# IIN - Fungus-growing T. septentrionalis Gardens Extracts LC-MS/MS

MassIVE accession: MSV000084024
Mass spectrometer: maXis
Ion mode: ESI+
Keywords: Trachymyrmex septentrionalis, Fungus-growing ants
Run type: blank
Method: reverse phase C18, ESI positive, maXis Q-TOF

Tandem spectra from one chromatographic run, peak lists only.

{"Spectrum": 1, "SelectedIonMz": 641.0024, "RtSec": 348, "mz_array": [637.9787, 602.9973, 602.0117, 601.9475, 581.9598, 581.8943, 542.0341, 537.8946, 529.1750, 525.9858, 520.9361, 520.7148, 501.6968, 489.7841, 456.9300, 454.8481, 408.8605, 405.0124, 374.9862, 365.0994, 357.1377, 229.8773], "intensity_array": [20, 27, 100, 71, 22, 22, 20, 24, 33, 26, 28, 41, 27, 38, 33, 30, 32, 37, 21, 30, 24, 45]}

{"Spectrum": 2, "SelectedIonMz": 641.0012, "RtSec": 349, "mz_array": [639.1566, 619.9605, 602.0117, 601.9415, 592.0049, 557.9709, 541.9684, 539.9835, 537.9896, 521.9416, 520.9303, 517.9928, 504.7104, 499.2045, 439.0479, 407.8124, 371.9510, 361.2351, 334.8824, 322.9428, 234.1048, 125.9789], "intensity_array": [17, 16, 100, 15, 11, 12, 18, 13, 17, 13, 14, 13, 13, 15, 12, 17, 14, 13, 19, 17, 12, 16]}

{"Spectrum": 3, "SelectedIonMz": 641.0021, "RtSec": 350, "mz_array": [641.0038, 639.2953, 621.8861, 603.0108, 602.0992, 602.0187, 601.9551, 582.0096, 540.0125, 539.0201, 517.9930, 508.1241, 499.0274, 482.7482, 457.9819, 374.1425, 370.8750, 363.0110, 335.9790, 229.9545, 227.1269, 117.0847], "intensity_array": [74, 32, 18, 33, 32, 100, 29, 21, 19, 22, 24, 19, 23, 20, 22, 26, 19, 23, 26, 23, 27, 31]}

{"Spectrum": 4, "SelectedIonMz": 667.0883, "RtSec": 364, "mz_array": [624.0682, 624.0167, 623.0428, 622.0284, 619.6826, 581.8606, 540.0091, 477.9877, 433.1348, 415.9747, 413.9649, 318.8329, 291.9256], "intensity_array": [2, 5, 18, 100, 3, 2, 12, 5, 2, 3, 4, 2, 3]}

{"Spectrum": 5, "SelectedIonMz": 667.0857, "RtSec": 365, "mz_array": [623.0375, 622.1261, 622.0333, 602.0185, 559.0307, 558.0057, 541.0094, 540.0035, 477.9961, 455.9973, 415.9755, 289.9400, 257.9187], "intensity_array": [14, 3, 100, 3, 2, 3, 2, 11, 3, 2, 2, 2, 2]}

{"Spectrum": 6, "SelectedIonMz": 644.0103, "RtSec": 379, "mz_array": [644.0133, 603.0294, 602.0296, 583.0308, 582.0151, 541.9834, 518.0062, 468.0905, 442.9522, 437.0802, 410.9241, 394.9279, 372.8565, 341.2304, 337.8425, 336.9891, 324.2352, 305.1674, 267.9410, 202.1533, 199.0435, 180.9557], "intensity_array": [100, 13, 16, 10, 15, 13, 26, 13, 15, 13, 12, 8, 10, 10, 10, 7, 11, 16, 10, 9, 19, 13]}

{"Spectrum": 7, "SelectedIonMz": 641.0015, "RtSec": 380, "mz_array": [638.1350, 622.0529, 603.0123, 602.0248, 582.0210, 580.7697, 575.9476, 568.0458, 558.0087, 555.3594, 537.0636, 525.0686, 512.7506, 466.7294, 460.9001, 431.7722, 422.9854, 371.9887, 246.1803, 229.9323, 227.0501, 135.1045], "intensity_array": [21, 16, 20, 100, 13, 15, 13, 27, 22, 12, 14, 18, 12, 16, 20, 19, 23, 21, 14, 24, 22, 23]}

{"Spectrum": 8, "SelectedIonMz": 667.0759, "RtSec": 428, "mz_array": [648.9996, 624.0183, 623.9850, 623.0753, 623.0341, 622.0307, 621.9084, 602.0223, 540.0338, 539.9986, 539.9304, 463.1335, 456.0043, 417.9889, 415.9389, 378.3332, 318.9943, 292.7545, 252.0289, 227.0173, 192.9767, 176.8817], "intensity_array": [11, 6, 7, 24, 20, 100, 13, 6, 15, 8, 10, 6, 9, 7, 10, 10, 6, 10, 7, 8, 7, 8]}

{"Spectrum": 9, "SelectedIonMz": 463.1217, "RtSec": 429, "mz_array": [361.0311, 301.0497, 300.0651, 300.0407, 299.0571, 285.0193, 282.0467, 281.1088, 281.0519, 278.8155, 266.9983, 265.0304, 227.0204, 226.0430, 225.0697, 225.0430, 224.0519, 223.0645, 209.0352, 207.0322, 167.0556, 149.0420], "intensity_array": [13, 20, 13, 16, 38, 20, 39, 11, 70, 14, 19, 14, 17, 12, 24, 100, 29, 69, 13, 43, 15, 11]}

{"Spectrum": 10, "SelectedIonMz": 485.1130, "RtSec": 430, "mz_array": [485.1061, 391.0459, 357.0704, 343.0116, 335.0494, 316.9558, 302.0601, 301.0565, 300.0799, 284.0409, 282.0474, 281.0465, 265.0222, 230.8951, 227.0381, 225.0536, 210.0262, 209.0301, 209.0089, 208.0262, 203.0659, 191.0000], "intensity_array": [100, 5, 5, 5, 5, 5, 9, 10, 7, 8, 11, 6, 5, 5, 8, 9, 8, 9, 6, 5, 6, 7]}

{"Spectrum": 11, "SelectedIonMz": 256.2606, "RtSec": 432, "mz_array": [256.2608, 224.1150, 207.0310, 102.0851, 99.0798], "intensity_array": [100, 3, 10, 7, 13]}

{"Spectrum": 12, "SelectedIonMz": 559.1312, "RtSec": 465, "mz_array": [559.1313, 431.0922, 424.9222, 358.0593, 357.0783, 311.0942, 302.0607, 301.2101, 301.0557, 300.0515, 299.0572, 287.0143, 281.0496, 268.9999, 268.0055, 265.0215, 227.0316, 226.0530, 225.0512, 223.0587, 207.0396, 193.0048], "intensity_array": [100, 3, 2, 3, 5, 2, 5, 5, 3, 4, 4, 3, 6, 4, 4, 2, 4, 3, 8, 12, 3, 3]}

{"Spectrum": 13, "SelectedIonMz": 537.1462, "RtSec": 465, "mz_array": [419.1455, 372.1058, 357.0726, 357.0554, 356.0726, 355.0696, 339.0271, 300.0544, 299.0665, 297.0868, 287.0013, 286.0060, 285.0032, 283.0481, 281.0521, 267.9942, 266.9977, 226.0416, 225.0443, 224.0609, 223.0654, 207.0292], "intensity_array": [9, 9, 10, 8, 32, 100, 10, 19, 39, 13, 27, 19, 62, 10, 46, 21, 44, 14, 43, 14, 66, 37]}

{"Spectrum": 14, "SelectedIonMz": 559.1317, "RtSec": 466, "mz_array": [559.1271, 358.0844, 358.0483, 357.0640, 355.0714, 301.0556, 300.0382, 299.0605, 287.9973, 286.9923, 283.0566, 281.0505, 266.9936, 236.9958, 228.0333, 227.0341, 226.0477, 225.0458, 223.0612, 209.0238, 208.0293, 207.0249], "intensity_array": [100, 3, 3, 7, 3, 7, 3, 3, 2, 2, 2, 2, 2, 2, 2, 5, 2, 10, 5, 3, 2, 3]}

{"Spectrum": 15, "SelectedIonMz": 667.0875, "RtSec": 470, "mz_array": [645.0299, 624.0472, 623.0544, 622.9857, 622.1190, 622.0333, 621.9677, 572.4631, 533.3084, 527.5878, 523.4744, 519.1025, 420.9443, 396.3752, 369.3127, 351.2984, 311.2903, 311.2469, 267.1213, 238.9768, 198.8570, 153.0018], "intensity_array": [7, 4, 9, 8, 5, 100, 7, 5, 7, 6, 7, 4, 7, 7, 6, 13, 10, 6, 11, 4, 8, 9]}

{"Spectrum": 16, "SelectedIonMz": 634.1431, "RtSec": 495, "mz_array": [634.1346, 632.4112, 619.1909, 615.1503, 576.1050, 402.8174, 373.0924, 361.0095, 358.0675, 356.0927, 355.2003, 354.9661, 320.8979, 299.0613, 286.0045, 267.0081, 225.0572, 223.0611, 124.0816], "intensity_array": [100, 17, 27, 14, 15, 33, 10, 32, 25, 26, 34, 32, 33, 33, 25, 42, 18, 35, 35]}

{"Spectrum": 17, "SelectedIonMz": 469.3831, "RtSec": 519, "mz_array": [469.3868, 452.2556, 320.0407, 301.2081, 286.8012, 243.0849, 175.1104, 151.0204], "intensity_array": [100, 7, 9, 6, 9, 6, 6, 13]}

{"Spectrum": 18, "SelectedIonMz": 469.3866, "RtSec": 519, "mz_array": [469.3886, 466.1779, 405.3478, 361.2169, 359.2788, 354.0805, 341.1903, 317.2255, 311.2908, 273.1512, 254.0014, 239.8914, 184.8844], "intensity_array": [100, 7, 8, 6, 8, 9, 9, 5, 10, 6, 10, 12, 6]}

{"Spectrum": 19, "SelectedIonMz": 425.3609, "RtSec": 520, "mz_array": [425.3583, 423.3619, 311.2430, 272.2317, 260.0985, 254.9771, 242.2874, 238.8844, 219.2050, 219.1731, 187.1229, 149.0429, 138.1284], "intensity_array": [100, 6, 7, 8, 9, 11, 7, 6, 7, 14, 11, 7, 5]}

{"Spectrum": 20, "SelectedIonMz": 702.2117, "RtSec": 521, "mz_array": [430.0876, 429.0878, 371.0956, 361.0218, 360.0231, 359.0289, 357.0642, 356.0689, 355.0675, 342.0115, 341.0164, 301.0541, 299.0591, 297.0800, 285.0077, 282.0530, 281.0500, 266.9955, 225.0423, 224.0629, 223.0630, 149.0453], "intensity_array": [6, 13, 9, 5, 8, 29, 16, 29, 100, 8, 26, 5, 29, 8, 19, 7, 22, 12, 23, 7, 34, 6]}

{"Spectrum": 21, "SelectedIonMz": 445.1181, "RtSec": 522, "mz_array": [443.3250, 361.0132, 360.0337, 359.0253, 343.0055, 342.0200, 341.1649, 341.0158, 325.9976, 324.9964, 324.9689, 282.0686, 267.0012, 226.0529, 225.0444, 209.0113, 207.0260, 167.0513, 149.0807, 149.0408, 147.1005, 147.0164], "intensity_array": [18, 21, 18, 40, 36, 30, 17, 100, 20, 42, 23, 17, 16, 14, 42, 14, 35, 23, 19, 26, 16, 15]}

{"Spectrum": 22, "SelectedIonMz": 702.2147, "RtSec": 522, "mz_array": [430.0878, 429.0742, 373.1015, 372.1013, 371.0966, 360.0241, 359.0250, 357.0627, 356.0680, 355.0697, 341.0148, 300.0660, 299.0579, 297.0761, 285.0081, 281.0530, 266.9968, 225.0421, 224.0610, 223.0616, 207.0272, 149.0443], "intensity_array": [7, 14, 9, 9, 23, 10, 31, 20, 33, 100, 38, 7, 43, 8, 23, 28, 18, 18, 13, 43, 7, 8]}

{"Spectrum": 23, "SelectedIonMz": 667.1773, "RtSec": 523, "mz_array": [622.0353, 429.0971, 400.9951, 359.0670, 359.0307, 356.0727, 355.0714, 343.0039, 342.0197, 341.0198, 340.9729, 284.8189, 281.0542, 267.0098, 239.0949, 225.0404, 223.0847, 221.0867, 207.0339, 167.0595, 149.0444, 147.0686], "intensity_array": [60, 17, 39, 18, 100, 36, 54, 33, 28, 94, 17, 22, 18, 42, 22, 64, 24, 54, 35, 30, 73, 35]}

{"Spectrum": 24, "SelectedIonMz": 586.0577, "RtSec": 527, "mz_array": [583.2894, 560.0327, 559.0353, 558.0387, 503.0445, 476.0068, 471.2611, 424.2049, 414.7647, 399.0521, 371.7652, 310.9966, 304.8453, 274.9346, 240.8829, 168.9797, 137.0246], "intensity_array": [4, 8, 6, 100, 6, 9, 3, 8, 4, 6, 6, 7, 5, 6, 6, 10, 12]}

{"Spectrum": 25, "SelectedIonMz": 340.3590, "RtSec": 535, "mz_array": [338.3387, 303.3477, 303.2985, 296.3262, 295.1897, 285.8161, 270.2799, 267.2735, 257.2567, 256.2540, 242.2333, 238.1106, 205.1877, 199.0318, 171.1369, 135.0189, 128.1038, 116.1028, 114.0887, 111.0770], "intensity_array": [19, 30, 20, 25, 17, 24, 15, 37, 28, 58, 22, 16, 29, 19, 36, 28, 35, 100, 53, 37]}

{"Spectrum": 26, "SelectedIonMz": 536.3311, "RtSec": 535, "mz_array": [533.4817, 453.7876, 421.2346, 402.0317, 379.7900, 366.1646, 365.1637, 363.2199, 318.8085, 310.1002, 309.1017, 299.3065, 289.7853, 282.2688, 262.8471, 254.0451, 253.0385, 252.9837, 227.0349, 205.7954, 162.9051, 153.0721], "intensity_array": [12, 11, 18, 11, 12, 10, 94, 15, 13, 23, 93, 15, 10, 35, 13, 24, 100, 11, 16, 12, 18, 13]}

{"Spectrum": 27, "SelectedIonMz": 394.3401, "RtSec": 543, "mz_array": [394.3390, 392.3886, 392.3129, 324.2571, 323.2498, 322.2466, 322.1844, 290.1335, 282.2218, 279.1301, 251.1649, 250.1625, 217.2746, 163.0986, 134.0893, 123.0717], "intensity_array": [100, 1, 1, 4, 13, 22, 2, 1, 2, 2, 2, 2, 2, 2, 8, 2]}

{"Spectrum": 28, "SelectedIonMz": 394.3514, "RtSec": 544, "mz_array": [379.3032, 323.2459, 322.2482, 322.0955, 287.1084, 284.7878, 277.8875, 251.1639, 224.0547, 218.9151, 203.0904, 149.0138, 134.0935], "intensity_array": [12, 54, 76, 20, 17, 12, 7, 23, 17, 14, 8, 22, 100]}

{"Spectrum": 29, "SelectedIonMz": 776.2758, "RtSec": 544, "mz_array": [445.1156, 430.1219, 429.1115, 429.0740, 373.0952, 371.0953, 359.0329, 357.0596, 356.0663, 355.0654, 341.0133, 300.0858, 299.0582, 297.0724, 285.0052, 282.0484, 281.0495, 266.9869, 225.0431, 223.0575, 221.0776, 147.0604], "intensity_array": [14, 11, 14, 13, 18, 30, 33, 21, 46, 100, 30, 10, 21, 29, 14, 16, 27, 21, 10, 42, 12, 11]}

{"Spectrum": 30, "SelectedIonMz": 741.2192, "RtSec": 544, "mz_array": [429.1250, 429.0850, 415.0327, 361.0234, 359.0280, 355.0685, 344.9887, 343.0077, 341.0155, 326.9567, 300.0541, 299.0549, 283.0533, 282.0514, 281.0478, 239.1012, 221.0878, 207.0292, 167.0554, 150.0470, 149.0438, 147.0614], "intensity_array": [16, 34, 49, 19, 32, 25, 16, 22, 56, 31, 29, 100, 20, 22, 77, 27, 19, 24, 20, 19, 28, 26]}

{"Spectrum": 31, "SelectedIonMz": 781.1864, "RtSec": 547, "mz_array": [781.1827, 431.0971, 430.1053, 429.0905, 373.0902, 359.0362, 357.0626, 356.0778, 356.0475, 355.0731, 343.0298, 302.0838, 301.0646, 299.0815, 299.0568, 297.0789, 287.0037, 285.0164, 281.0565, 224.0659, 223.0658, 223.0460], "intensity_array": [100, 9, 9, 6, 6, 5, 25, 9, 6, 13, 5, 4, 7, 5, 8, 7, 7, 5, 6, 8, 11, 6]}

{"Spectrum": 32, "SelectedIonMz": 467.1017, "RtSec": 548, "mz_array": [467.0958, 464.4907, 448.2336, 405.2204, 402.2364, 387.8005, 300.2797, 282.0382, 265.0170, 264.9281, 226.0501, 218.0155, 208.0190], "intensity_array": [100, 4, 3, 4, 3, 3, 4, 3, 4, 4, 4, 3, 4]}

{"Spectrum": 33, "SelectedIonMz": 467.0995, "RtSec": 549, "mz_array": [465.1895, 362.0089, 361.0353, 344.1846, 343.0555, 343.0110, 329.1602, 326.9774, 283.0882, 256.1512, 225.0638, 225.0469, 208.0312, 173.0049, 151.1372], "intensity_array": [39, 40, 81, 30, 53, 78, 31, 24, 100, 69, 53, 54, 66, 62, 59]}

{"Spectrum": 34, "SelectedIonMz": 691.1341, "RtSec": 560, "mz_array": [691.1318, 688.6534, 643.4627, 594.3369, 521.3951, 521.3450, 521.2179, 466.8006, 383.1895, 378.2690, 356.1357, 356.0661, 355.0631, 330.0396, 301.0551, 298.0786, 261.2511, 223.0580, 203.0662, 190.8947, 188.0996, 133.9158], "intensity_array": [100, 9, 13, 11, 10, 14, 10, 9, 11, 9, 19, 19, 11, 10, 11, 12, 15, 9, 8, 34, 8, 15]}

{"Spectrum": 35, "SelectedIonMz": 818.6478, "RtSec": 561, "mz_array": [818.6384, 797.0532, 706.5475, 706.5050, 599.1664, 595.4202, 594.3790, 550.4144, 549.6832, 505.4121, 465.2767, 464.2547, 420.9878, 418.2570, 401.2671, 365.1310, 353.2686, 334.1635, 316.1159, 286.9988, 286.0115, 220.1369], "intensity_array": [100, 17, 44, 28, 15, 50, 20, 18, 16, 15, 13, 23, 20, 17, 16, 15, 13, 12, 18, 15, 15, 14]}

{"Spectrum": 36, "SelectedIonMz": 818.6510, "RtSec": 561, "mz_array": [818.6506, 733.4722, 707.5479, 706.5405, 706.5071, 701.5848, 660.5264, 622.0316, 595.3889, 594.4041, 505.3054, 436.2747, 418.2475, 334.1321, 325.1629, 316.1155, 290.8177, 285.0123, 280.1554, 266.1086, 260.1263, 223.0631], "intensity_array": [100, 14, 27, 21, 26, 12, 11, 14, 13, 30, 10, 25, 14, 11, 9, 10, 14, 10, 12, 12, 10, 10]}

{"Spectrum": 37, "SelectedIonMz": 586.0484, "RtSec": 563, "mz_array": [583.4833, 559.0204, 558.0256, 503.3191, 475.9884, 457.9766, 433.9774, 427.1627, 414.1986, 413.8966, 393.9618, 391.9781, 353.2740, 352.0195, 329.9443, 299.1572, 285.9562, 275.8962, 263.9542, 247.9885, 227.9235, 165.9812], "intensity_array": [8, 11, 100, 15, 19, 9, 7, 11, 13, 10, 12, 16, 10, 11, 9, 16, 14, 18, 12, 10, 9, 18]}

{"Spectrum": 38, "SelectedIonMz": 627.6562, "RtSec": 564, "mz_array": [625.0407, 624.0357, 622.2123, 560.0220, 543.0003, 499.9865, 478.9945, 393.9583, 385.0097, 309.9491, 301.1150, 297.2080, 293.2016, 287.9563, 245.8978, 239.0914, 213.0662, 206.9726, 190.8968, 148.9331, 131.0863, 109.0738], "intensity_array": [26, 100, 10, 16, 13, 11, 8, 11, 8, 7, 9, 8, 9, 10, 13, 7, 8, 12, 9, 9, 9, 9]}

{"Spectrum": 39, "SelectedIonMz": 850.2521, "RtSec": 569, "mz_array": [430.0926, 429.0869, 415.0247, 373.0959, 372.0983, 371.1016, 371.0612, 360.0346, 359.0314, 357.0659, 356.0677, 355.0682, 341.0173, 300.0647, 299.0588, 297.0747, 285.0109, 282.0513, 281.0494, 266.9972, 223.0594, 148.0697], "intensity_array": [12, 25, 15, 7, 12, 45, 7, 7, 20, 14, 54, 100, 42, 7, 29, 15, 16, 7, 26, 11, 22, 7]}

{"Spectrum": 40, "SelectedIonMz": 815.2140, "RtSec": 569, "mz_array": [415.0371, 359.0325, 357.0656, 356.0763, 355.0711, 344.9766, 341.0166, 326.9627, 299.0628, 285.0088, 283.0459, 282.0485, 281.0536, 266.9937, 241.0895, 240.0946, 239.0938, 225.0439, 222.0850, 221.0835, 149.0407, 147.0652], "intensity_array": [16, 29, 20, 31, 100, 13, 38, 11, 58, 26, 12, 13, 55, 29, 16, 15, 57, 23, 23, 40, 23, 27]}

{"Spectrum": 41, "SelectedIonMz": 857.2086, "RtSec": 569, "mz_array": [857.2112, 855.3226, 855.2076, 855.0522, 854.6400, 853.6316, 447.1160, 419.0876, 416.0327, 399.9360, 374.1175, 373.0964, 372.0969, 359.0786, 358.0603, 357.0666, 356.0732, 355.0798, 299.0619, 282.0441, 225.0531, 188.9008], "intensity_array": [85, 4, 100, 3, 5, 4, 6, 3, 4, 3, 4, 4, 3, 4, 11, 11, 4, 5, 5, 4, 5, 4]}

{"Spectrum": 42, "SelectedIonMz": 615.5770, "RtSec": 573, "mz_array": [615.5858, 614.0352, 583.3504, 558.0184, 445.2717, 357.7707, 266.9551, 250.9972, 186.9942, 179.0942, 138.0982], "intensity_array": [100, 6, 7, 10, 4, 7, 9, 7, 7, 6, 7]}

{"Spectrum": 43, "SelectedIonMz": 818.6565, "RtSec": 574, "mz_array": [818.6630, 707.5409, 706.5338, 594.4068, 401.0197, 373.2459, 356.0725, 355.0717, 341.0164, 306.1329, 299.0584, 285.0147, 267.9964, 266.9936, 254.1767, 240.0894, 239.0948, 225.0362, 148.0659, 147.0683, 131.0338, 109.0627], "intensity_array": [100, 27, 19, 28, 17, 21, 36, 46, 29, 37, 23, 35, 18, 16, 18, 19, 21, 20, 18, 19, 18, 19]}

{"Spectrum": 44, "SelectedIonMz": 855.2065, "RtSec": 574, "mz_array": [853.6458, 686.4014, 529.2339, 465.1200, 464.1479, 436.9837, 431.0945, 417.0481, 415.0439, 373.0991, 361.0426, 359.0410, 357.0868, 357.0564, 356.0699, 355.0729, 355.0265, 343.0196, 341.0168, 268.9736, 207.0347, 190.9033], "intensity_array": [46, 31, 31, 31, 30, 37, 45, 42, 30, 54, 32, 74, 38, 30, 99, 100, 31, 65, 46, 40, 30, 67]}

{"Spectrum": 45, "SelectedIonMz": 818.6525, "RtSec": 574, "mz_array": [818.6478, 594.4216, 482.3031, 459.0529, 447.3077, 418.9980, 403.7730, 359.0252, 359.0013, 357.0677, 356.0818, 355.1143, 342.0197, 341.0175, 299.0728, 285.0106, 281.0642, 281.0405, 239.1004, 225.0353, 223.0695, 217.1083], "intensity_array": [100, 15, 12, 13, 11, 12, 12, 12, 11, 13, 18, 12, 11, 12, 15, 11, 12, 13, 16, 13, 13, 11]}

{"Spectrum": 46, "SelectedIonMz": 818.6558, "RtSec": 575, "mz_array": [818.6511, 815.0523, 707.5294, 706.5825, 706.5126, 651.4392, 594.3875, 550.3713, 415.2275, 359.0386, 356.0759, 355.0615, 341.0224, 327.9720, 319.1273, 282.0527, 281.0459, 266.9993, 260.1293, 236.0854, 234.1441, 221.0949], "intensity_array": [100, 19, 17, 11, 43, 13, 15, 13, 11, 18, 17, 23, 27, 12, 12, 20, 12, 11, 12, 12, 14, 11]}

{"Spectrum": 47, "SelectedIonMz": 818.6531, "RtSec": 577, "mz_array": [818.6556, 707.5392, 706.5461, 595.4147, 594.4078, 548.4237, 504.4074, 438.3040, 418.2579, 400.2535, 374.2811, 373.2598, 352.1582, 306.1332, 299.0640, 288.9061, 285.0215, 267.0074, 266.9892, 239.0912, 218.1179, 167.0528], "intensity_array": [100, 8, 25, 10, 17, 7, 7, 8, 10, 8, 8, 6, 8, 9, 9, 6, 7, 8, 6, 7, 6, 6]}

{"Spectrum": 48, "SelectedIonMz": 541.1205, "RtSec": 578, "mz_array": [541.1235, 419.0275, 417.0314, 346.9709, 329.9663, 328.9699, 327.9721, 302.0624, 301.0674, 299.0655, 285.0450, 283.1035, 283.0487, 282.0603, 281.0535, 239.1006, 223.0849, 178.9868, 167.0531, 162.9799, 150.0453, 149.0490], "intensity_array": [100, 1, 2, 2, 1, 2, 2, 1, 2, 1, 2, 1, 3, 2, 4, 1, 1, 1, 2, 1, 1, 2]}

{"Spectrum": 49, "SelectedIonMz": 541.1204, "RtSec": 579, "mz_array": [541.1188, 417.0508, 417.0287, 363.0299, 346.9695, 329.9645, 328.9655, 302.0652, 301.0601, 300.0627, 299.0659, 284.0522, 283.0471, 282.0512, 281.0504, 239.0900, 224.0797, 223.0810, 222.0836, 167.0511, 151.0450, 147.0663], "intensity_array": [100, 1, 1, 1, 1, 1, 2, 1, 5, 2, 2, 1, 4, 1, 2, 1, 1, 1, 1, 1, 1, 1]}

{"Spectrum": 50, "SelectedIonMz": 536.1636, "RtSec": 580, "mz_array": [416.0320, 415.0404, 359.0309, 344.9758, 341.0196, 327.9653, 326.9673, 301.0616, 300.0623, 299.0597, 283.0417, 282.2787, 282.0528, 281.0490, 239.0924, 225.0428, 223.0704, 221.0822, 207.0343, 167.0555, 149.0445, 147.0650], "intensity_array": [9, 26, 16, 23, 10, 10, 27, 20, 36, 100, 12, 10, 14, 91, 13, 15, 9, 14, 8, 24, 42, 20]}

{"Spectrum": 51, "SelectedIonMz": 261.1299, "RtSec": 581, "mz_array": [261.1306, 259.1057, 245.1115, 245.0850, 232.8594, 228.8935, 227.1139, 212.1415, 210.8805, 185.0670, 137.0571, 136.0839, 134.0988, 109.0396], "intensity_array": [100, 11, 10, 7, 10, 17, 12, 11, 13, 17, 12, 22, 17, 13]}

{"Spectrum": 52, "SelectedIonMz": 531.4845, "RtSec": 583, "mz_array": [531.4797, 481.4747, 465.3960, 451.7981, 449.7889, 381.7935, 375.2041, 371.3680, 352.8144, 344.9755, 318.9473, 318.7776, 273.7886, 209.1292, 203.0421, 200.8616, 193.1446, 192.9768], "intensity_array": [100, 11, 10, 11, 4, 10, 12, 7, 7, 10, 8, 9, 4, 5, 10, 9, 7, 7]}

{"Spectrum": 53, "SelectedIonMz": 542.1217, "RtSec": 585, "mz_array": [542.1219, 539.3541, 539.2714, 527.0577, 503.2097, 482.3652, 466.7244, 452.2383, 419.0406, 418.9644, 342.0242, 331.9989, 301.0641, 299.0532, 283.1196, 235.0027, 230.1476, 217.0921, 202.0512, 194.0014, 169.8330, 150.0491], "intensity_array": [100, 12, 11, 15, 11, 9, 10, 17, 9, 11, 8, 9, 8, 17, 16, 12, 13, 15, 7, 16, 10, 15]}

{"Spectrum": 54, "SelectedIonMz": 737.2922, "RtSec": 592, "mz_array": [696.9555, 688.4709, 649.4302, 604.9448, 587.3896, 570.3854, 570.2668, 569.3842, 568.1774, 520.1808, 458.2654, 457.2543, 449.0995, 430.9994, 427.0846, 375.0479, 354.9670, 299.0752, 267.1057, 242.1432, 226.1168, 189.0932], "intensity_array": [9, 10, 10, 12, 14, 46, 13, 100, 10, 17, 15, 55, 11, 9, 11, 11, 9, 15, 16, 13, 16, 15]}

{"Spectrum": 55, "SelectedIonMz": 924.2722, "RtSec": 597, "mz_array": [445.1154, 432.0803, 431.0946, 430.0953, 430.0688, 429.0842, 373.0829, 372.0975, 371.1024, 360.0290, 359.0284, 357.0651, 356.0706, 355.0719, 341.0240, 300.0662, 299.0660, 298.0868, 281.0533, 223.0654, 221.0814, 149.0411], "intensity_array": [28, 8, 17, 13, 8, 36, 8, 9, 74, 20, 16, 13, 48, 100, 34, 16, 13, 12, 14, 19, 10, 12]}

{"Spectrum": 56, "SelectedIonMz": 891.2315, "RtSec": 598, "mz_array": [430.0832, 429.0896, 416.0405, 359.0265, 357.0724, 356.0597, 355.0726, 341.0177, 301.0639, 300.0558, 299.0558, 285.0102, 282.0447, 281.0499, 240.0940, 239.0966, 225.0370, 222.0783, 221.0777, 207.0352, 149.0401, 99.0869], "intensity_array": [23, 36, 21, 56, 57, 42, 100, 55, 20, 31, 33, 25, 16, 26, 22, 45, 53, 26, 27, 32, 42, 15]}

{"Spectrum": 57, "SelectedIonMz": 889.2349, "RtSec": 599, "mz_array": [431.0778, 429.0836, 415.0359, 360.0202, 359.0241, 357.0694, 356.0732, 355.0654, 343.0102, 341.0138, 299.0602, 295.0991, 285.0306, 285.0061, 281.0492, 281.0182, 240.0958, 239.0898, 225.0414, 221.0838, 167.0530, 149.0364], "intensity_array": [24, 51, 32, 25, 97, 32, 28, 100, 15, 50, 39, 18, 12, 20, 42, 12, 19, 66, 47, 37, 35, 14]}

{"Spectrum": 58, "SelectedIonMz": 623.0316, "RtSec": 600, "mz_array": [623.0298, 559.0219, 558.0174, 541.0071, 540.0058, 478.9915, 477.9878, 475.9961, 455.9893, 415.9775, 414.9652, 413.9814, 395.9663, 393.9718, 373.9641, 354.9414, 353.9527, 351.9620, 333.9558, 331.9585, 289.9458, 269.9382], "intensity_array": [94, 4, 34, 10, 100, 5, 41, 28, 17, 12, 5, 16, 7, 26, 6, 5, 7, 9, 5, 13, 6, 7]}

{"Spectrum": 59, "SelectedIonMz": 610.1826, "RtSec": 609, "mz_array": [418.9915, 415.0320, 401.9799, 400.9810, 358.0670, 357.0656, 356.0663, 355.0676, 300.0616, 299.0604, 286.0108, 285.0078, 283.0381, 281.0514, 267.9947, 266.9985, 239.0935, 222.0813, 221.0845, 167.0559, 149.0424, 147.0637], "intensity_array": [10, 8, 12, 29, 8, 10, 26, 100, 8, 52, 8, 41, 9, 36, 7, 36, 46, 7, 48, 22, 25, 19]}

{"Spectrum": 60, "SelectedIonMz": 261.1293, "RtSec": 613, "mz_array": [261.1316, 234.0755, 203.8692, 200.8619], "intensity_array": [100, 9, 17, 14]}

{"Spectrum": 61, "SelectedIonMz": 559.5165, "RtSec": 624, "mz_array": [559.5112, 557.5160, 557.0861, 541.4957, 488.9536, 473.2847, 450.8836, 446.1657, 445.0138, 399.2206, 354.9753, 346.2353, 343.9606, 342.9481, 331.0292, 330.8335, 323.0182, 322.1737, 240.9034, 226.9492, 217.1063, 208.9295], "intensity_array": [100, 10, 4, 9, 5, 5, 4, 4, 14, 6, 6, 8, 7, 6, 7, 7, 8, 7, 7, 8, 7, 9]}

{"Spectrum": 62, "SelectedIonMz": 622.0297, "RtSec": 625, "mz_array": [622.0320, 558.0322, 541.0011, 540.0084, 478.9735, 477.9919, 475.9927, 457.9807, 455.9905, 415.9693, 414.9737, 413.9776, 393.9738, 373.9700, 353.9602, 351.9582, 331.9541, 329.9630, 289.9417, 287.9534, 269.9443, 227.9288], "intensity_array": [100, 3, 1, 12, 1, 5, 4, 2, 4, 4, 1, 3, 6, 1, 1, 3, 3, 1, 1, 1, 2, 1]}

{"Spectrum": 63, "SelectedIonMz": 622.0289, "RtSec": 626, "mz_array": [622.0208, 558.0039, 540.9950, 539.9988, 478.9950, 477.9795, 475.9940, 455.9815, 415.9741, 413.9687, 393.9676, 373.9580, 353.9485, 351.9515, 349.9604, 331.9520, 309.9478, 291.9416, 290.9110, 250.9058, 248.9764, 186.9604], "intensity_array": [100, 4, 1, 19, 1, 4, 3, 3, 1, 3, 3, 2, 1, 1, 1, 3, 1, 1, 1, 1, 1, 1]}
